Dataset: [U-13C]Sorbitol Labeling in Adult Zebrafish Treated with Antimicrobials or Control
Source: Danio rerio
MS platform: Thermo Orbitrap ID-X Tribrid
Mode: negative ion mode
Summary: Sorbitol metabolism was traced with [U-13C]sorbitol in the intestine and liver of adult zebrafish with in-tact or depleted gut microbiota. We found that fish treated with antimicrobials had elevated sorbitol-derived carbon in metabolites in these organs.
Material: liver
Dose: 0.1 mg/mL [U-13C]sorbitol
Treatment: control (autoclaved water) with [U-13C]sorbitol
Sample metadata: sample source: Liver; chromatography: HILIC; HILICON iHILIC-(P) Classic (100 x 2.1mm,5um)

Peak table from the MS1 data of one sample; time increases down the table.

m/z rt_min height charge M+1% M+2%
194.954 11.16 3.1e3 - - -
142.022 11.17 7.0e3 - - -
412.883 11.17 4.5e3 - - -
194.949 11.17 3.5e3 - - -
83.026 11.17 3.1e3 - - -
178.973 11.18 8.1e4 - - -
369.022 11.18 1.1e4 - - -
272.934 11.19 5.0e3 - - -
114.937 11.19 4.3e3 - - -
162.983 11.22 2.2e4 - - -
283.266 11.22 4.3e3 - - -
75.009 11.23 3.4e3 - - -
125.900 11.24 2.8e4 1 2 -
255.235 11.24 8.3e3 - - -
248.975 11.24 3.9e3 - - -
201.051 11.25 5.2e3 - - -
201.053 11.25 3.5e3 - - -
336.887 11.25 3.3e3 - - -
155.002 11.26 8.5e4 1 1 -
219.062 11.26 3.7e3 - - -
98.974 11.27 5.4e3 - - -
159.965 11.27 4.3e3 - - -
182.012 11.27 3.5e3 - - -
127.016 11.27 3.1e3 - - -
88.040 11.30 8.3e3 - - -
356.104 11.30 3.3e3 - - -
182.989 11.31 9.2e4 - - -
112.052 11.31 4.6e3 1 13 24
161.045 11.32 5.5e3 - - -
333.059 11.32 3.5e3 1 14 -
125.900 11.33 3.7e4 - - -
102.056 11.33 3.3e3 - - -
143.035 11.34 4.9e3 - - -
82.041 11.34 3.8e3 - - -
194.947 11.35 6.4e3 - - -
246.073 11.35 3.3e3 - - -
134.047 11.35 3.1e3 - - -
114.937 11.36 1.7e4 - - -
725.236 11.37 5.3e3 1 27 -
665.215 11.38 4.3e3 1 31 -
